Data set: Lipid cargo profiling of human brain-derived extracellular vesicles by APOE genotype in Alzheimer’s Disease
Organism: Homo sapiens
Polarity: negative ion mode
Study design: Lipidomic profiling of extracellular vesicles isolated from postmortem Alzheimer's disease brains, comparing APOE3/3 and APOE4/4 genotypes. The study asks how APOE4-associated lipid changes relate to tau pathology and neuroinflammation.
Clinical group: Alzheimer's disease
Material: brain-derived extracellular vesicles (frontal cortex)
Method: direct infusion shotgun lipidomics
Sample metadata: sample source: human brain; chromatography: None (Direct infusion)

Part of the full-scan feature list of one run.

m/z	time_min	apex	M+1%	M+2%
914.640	2.22	1.6e5	-	-
740.538	2.22	1.4e5	-	-
741.505	2.22	1.4e5	-	-
713.997	2.22	1.4e5	-	-
918.667	2.22	1.4e5	-	-
737.494	2.23	1.9e5	-	-
723.981	2.23	1.5e5	-	-
809.517	2.23	1.4e5	-	-
680.576	2.25	4.2e5	-	-
712.989	2.25	1.5e5	-	-
791.558	2.25	1.5e5	-	-
844.608	2.25	1.4e5	-	-
739.004	2.25	1.4e5	-	-
672.271	2.26	2.9e5	-	-
821.631	2.26	2.4e5	53	-
631.544	2.26	2.1e5	-	-
655.508	2.26	2.1e5	-	-
627.532	2.26	1.5e5	-	-
737.538	2.27	1.1e6	40	27
792.532	2.27	6.5e5	-	-
845.648	2.27	4.5e5	-	-
913.582	2.27	2.9e5	-	-
747.498	2.27	2.5e5	46	-
858.660	2.27	2.5e5	-	-
864.651	2.27	2.4e5	78	-
919.639	2.27	2.1e5	-	-
872.676	2.27	2.0e5	51	-
852.576	2.27	1.8e5	60	-
934.666	2.27	1.7e5	61	-
659.551	2.27	1.6e5	-	-
723.479	2.27	1.5e5	-	-
934.539	2.27	1.5e5	-	-
556.317	2.27	1.4e5	-	-
949.530	2.27	1.4e5	-	-
727.548	2.28	2.0e5	-	-
686.604	2.28	1.8e5	-	-
859.533	2.28	1.6e5	-	-
701.532	2.29	1.7e5	-	-
941.806	2.42	1.9e5	-	-
767.543	2.42	1.6e5	-	-
822.562	2.42	1.4e5	-	-
796.561	2.42	2.0e5	-	-
724.989	2.45	2.5e5	-	-
862.554	2.45	2.3e5	-	-
842.592	2.45	2.1e5	-	-
818.549	2.45	2.0e5	46	-
785.554	2.45	1.9e5	-	-
809.552	2.45	1.9e5	-	-
640.347	2.45	1.7e5	-	-
791.557	2.45	1.7e5	-	-
631.488	2.45	1.7e5	-	-
874.655	2.45	1.7e5	-	-
949.530	2.45	1.5e5	-	-
859.534	2.45	1.5e5	-	-
668.576	2.45	1.5e5	-	-
898.509	2.45	1.4e5	-	-
779.581	2.45	1.4e5	-	-
726.501	2.54	3.3e5	-	-
724.487	2.54	2.7e5	-	-
712.486	2.54	1.8e5	-	-
918.635	2.55	3.4e5	-	-
893.622	2.55	3.1e5	-	-
848.652	2.55	2.5e5	-	-
864.651	2.55	2.1e5	-	-
713.494	2.55	1.7e5	-	-
762.566	2.55	1.6e5	-	-
836.579	2.55	1.6e5	-	-
849.548	2.55	1.5e5	-	-
737.997	2.55	1.5e5	-	-
780.534	2.55	1.4e5	-	-
852.506	2.57	1.4e5	-	-
774.530	2.59	2.1e5	-	-
681.579	2.59	1.9e5	-	-
827.493	2.59	1.8e5	-	-
892.646	2.59	1.5e5	-	-
625.321	2.59	1.5e5	-	-
887.611	2.59	1.5e5	-	-
917.659	2.62	4.5e5	-	-
793.536	2.62	3.0e5	-	-
848.544	2.62	2.5e5	-	-
909.551	2.62	2.0e5	-	-
588.494	2.62	1.9e5	-	-
846.550	2.62	1.8e5	-	-
659.576	2.62	1.6e5	-	-
859.534	2.62	1.5e5	-	-
681.504	2.62	1.4e5	-	-
888.564	2.64	1.9e5	-	-
737.997	2.71	1.4e5	-	-
840.569	2.86	1.5e5	-	-
766.539	2.91	3.5e5	-	-
745.559	2.91	1.4e5	-	-
791.542	2.91	1.4e5	-	-
796.561	2.92	1.9e5	-	-
798.552	2.92	1.6e5	-	-
722.514	2.92	1.5e5	-	-
727.004	2.94	2.6e5	-	-
888.565	2.94	1.8e5	-	-
701.532	3.23	1.4e5	-	-
725.996	3.24	2.9e5	-	-
658.572	3.24	2.7e5	-	-
893.622	3.25	2.8e5	-	-
864.570	3.26	2.6e5	-	-
864.651	3.26	1.9e5	-	-
909.551	3.26	1.9e5	-	-
727.509	3.26	1.5e5	91	-
852.576	3.26	1.4e5	55	-
858.523	3.29	3.5e5	-	-
725.494	3.29	3.4e5	-	-
886.608	3.29	2.2e5	-	-
876.625	3.29	2.1e5	-	-
848.638	3.29	1.9e5	-	-
795.597	3.29	1.6e5	50	-
604.516	3.29	1.5e5	-	-
901.546	3.29	1.5e5	-	-
842.592	3.38	2.1e5	45	-
712.487	3.38	1.7e5	-	-
866.592	3.38	1.6e5	-	-
865.656	3.38	1.5e5	-	-
796.561	3.41	1.9e5	-	-
876.670	3.42	1.4e5	-	-
744.555	3.43	2.4e5	55	-
722.514	3.43	1.5e5	-	-
658.527	3.49	1.6e5	-	-
762.566	3.50	1.4e5	-	-
724.487	3.51	3.3e5	-	-
725.997	3.51	3.3e5	109	-
713.494	3.51	2.2e5	38	-
727.508	3.51	1.8e5	-	-
738.503	3.51	1.8e5	-	-
619.416	3.51	1.5e5	77	-
723.981	3.51	1.4e5	-	-
796.561	3.58	1.7e5	-	-
907.638	3.65	9.0e5	-	-
905.623	3.65	6.2e5	-	-
812.546	3.65	5.7e5	51	-
837.550	3.65	4.5e5	-	-
858.523	3.65	3.9e5	-	-
748.523	3.65	3.8e5	-	-
904.655	3.65	3.7e5	52	-
893.622	3.65	3.7e5	-	-
918.635	3.65	3.4e5	58	-
702.517	3.65	3.3e5	23	-
848.651	3.65	2.9e5	-	-
921.654	3.65	2.8e5	20	-
888.562	3.65	2.7e5	-	-
758.535	3.65	2.7e5	-	-
815.565	3.65	2.6e5	-	-
699.497	3.65	2.6e5	-	-
797.566	3.65	2.5e5	-	-
876.625	3.65	2.5e5	60	-
932.523	3.65	2.4e5	-	-
913.581	3.65	2.4e5	-	-
909.551	3.65	2.3e5	-	-
862.554	3.65	2.2e5	-	-
846.550	3.65	2.2e5	-	-
888.669	3.65	2.0e5	-	-
833.519	3.65	2.0e5	-	-
762.521	3.65	1.9e5	16	-
809.552	3.65	1.9e5	-	-
806.546	3.65	1.9e5	-	-
771.518	3.65	1.8e5	-	-
825.549	3.65	1.7e5	-	-
791.556	3.65	1.6e5	-	-
852.576	3.65	1.5e5	-	-
887.611	3.65	1.4e5	-	-
850.666	3.65	1.4e5	-	-
822.634	3.65	1.4e5	49	-
840.570	3.65	1.4e5	-	-
914.640	3.65	1.4e5	-	-
842.592	3.78	2.1e5	-	-
864.651	3.78	2.0e5	-	-
818.549	3.78	1.7e5	-	-
705.435	3.79	1.7e5	33	-
885.550	3.79	6.5e6	56	16
888.624	3.79	2.8e6	53	30
906.635	3.79	1.5e6	54	11
766.572	3.79	1.4e6	-	-
904.619	3.79	1.0e6	61	-
836.539	3.79	9.7e5	-	-
902.640	3.79	8.5e5	53	-
844.644	3.79	7.7e5	-	-
766.516	3.79	6.9e5	35	25
892.619	3.79	6.2e5	56	16
793.600	3.79	5.3e5	51	26
883.535	3.79	4.6e5	55	-
917.659	3.79	4.6e5	25	-
932.651	3.79	4.5e5	58	-
771.533	3.79	4.4e5	-	-
920.651	3.79	4.1e5	68	25
849.643	3.79	4.0e5	-	-
863.658	3.79	3.6e5	-	-
808.550	3.79	3.4e5	67	22
931.520	3.79	3.3e5	-	-
763.553	3.79	3.0e5	47	-
802.560	3.79	2.7e5	44	-
724.487	3.79	2.5e5	94	-
878.604	3.79	2.4e5	56	-
834.623	3.79	2.4e5	61	-
848.638	3.79	2.3e5	-	-
727.004	3.79	2.3e5	63	-
862.554	3.79	2.3e5	-	-
693.471	3.79	2.1e5	-	-
797.566	3.79	2.1e5	-	-
858.660	3.79	2.1e5	57	-
876.625	3.79	2.0e5	52	-
833.519	3.79	1.8e5	-	-
581.295	3.79	1.7e5	-	-
712.487	3.79	1.7e5	108	-
852.576	3.79	1.6e5	60	-
658.527	3.79	1.6e5	-	-
901.546	3.79	1.6e5	65	-
934.538	3.79	1.6e5	-	-
783.467	3.79	1.5e5	57	-
722.514	3.79	1.5e5	-	-
777.566	3.79	1.5e5	-	-
840.571	3.79	1.5e5	-	-
914.585	3.79	1.4e5	-	-
789.549	3.80	4.4e6	-	-
786.530	3.80	1.9e6	49	-
810.529	3.80	7.4e5	-	-
760.513	3.80	7.4e5	-	-
820.564	3.80	6.1e5	-	-
814.562	3.80	5.9e5	-	-
863.566	3.80	5.7e5	-	-
860.639	3.80	5.6e5	-	-
812.546	3.80	5.5e5	-	-
816.577	3.80	5.4e5	45	-
858.523	3.80	3.6e5	42	20
918.635	3.80	3.3e5	59	-
849.663	3.80	3.0e5	-	-
739.441	3.80	2.9e5	36	-
699.497	3.80	2.6e5	-	-
848.544	3.80	2.5e5	59	-
846.549	3.80	2.4e5	-	-
673.264	3.80	2.3e5	-	-
774.530	3.80	2.2e5	-	-
909.551	3.80	2.2e5	58	-
602.519	3.80	2.2e5	-	-
800.545	3.80	2.0e5	60	-
808.527	3.80	1.9e5	-	-
738.503	3.80	1.8e5	61	-
825.580	3.80	1.8e5	-	-
905.658	3.80	1.8e5	-	-
880.498	3.80	1.7e5	-	-
836.579	3.80	1.7e5	-	-
780.533	3.80	1.6e5	41	-
696.418	3.80	1.6e5	-	-
640.347	3.80	1.6e5	-	-
736.506	3.80	1.5e5	-	-
723.981	3.80	1.5e5	-	-
917.541	3.80	1.5e5	-	-
827.493	3.80	1.4e5	-	-
652.393	3.80	1.4e5	-	-
